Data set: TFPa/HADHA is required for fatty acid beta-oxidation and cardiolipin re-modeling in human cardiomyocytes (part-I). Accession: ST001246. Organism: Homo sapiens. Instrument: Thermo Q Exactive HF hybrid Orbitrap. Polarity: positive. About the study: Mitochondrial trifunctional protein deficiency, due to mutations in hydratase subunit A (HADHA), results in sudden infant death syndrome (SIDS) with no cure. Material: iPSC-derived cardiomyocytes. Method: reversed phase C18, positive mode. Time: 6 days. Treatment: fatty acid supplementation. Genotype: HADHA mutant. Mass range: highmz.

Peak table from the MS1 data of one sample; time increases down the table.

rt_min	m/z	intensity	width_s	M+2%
4.47	1205.323	5.4e4	2	-
4.47	1660.052	4.9e4	3	-
4.47	1621.051	4.5e4	3	-
4.47	1637.045	4.4e4	2	-
4.47	1251.274	4.2e4	3	-
4.47	1244.299	4.1e4	3	-
4.47	1785.981	4.1e4	2	-
4.47	1592.063	3.9e4	3	55
4.47	1280.755	3.6e4	3	-
4.47	1758.987	3.6e4	2	-
4.47	1678.023	3.6e4	2	-
4.47	1634.107	3.5e4	2	-
4.47	1653.025	3.5e4	3	-
4.47	1444.070	3.5e4	2	-
4.47	1823.947	3.4e4	2	-
4.47	1736.975	3.4e4	4	-
4.47	1615.065	3.3e4	3	-
4.47	1250.269	3.3e4	2	-
4.47	1745.979	3.3e4	2	-
4.48	1667.055	5.5e4	3	-
4.48	1701.017	4.6e4	3	83
4.48	1618.053	4.6e4	4	-
4.48	1671.043	4.5e4	3	-
4.48	1273.280	4.0e4	3	-
4.48	1662.054	3.8e4	4	-
4.48	1267.749	3.6e4	4	85
4.48	1754.002	3.5e4	2	-
4.48	1744.990	3.4e4	2	104
4.48	1726.020	3.6e4	3	-
4.48	1698.006	3.3e4	2	-
4.48	1723.007	3.3e4	2	-
4.48	1636.045	3.5e4	6	-
4.48	1619.053	3.8e4	4	-
4.48	1591.064	3.7e4	3	-
4.48	1743.980	3.5e4	1	-
4.48	1260.769	3.4e4	3	-
4.48	1302.760	3.3e4	3	-
4.49	1623.064	9.7e4	2	82
4.49	1664.085	8.6e4	3	-
4.49	1686.068	7.6e4	3	-
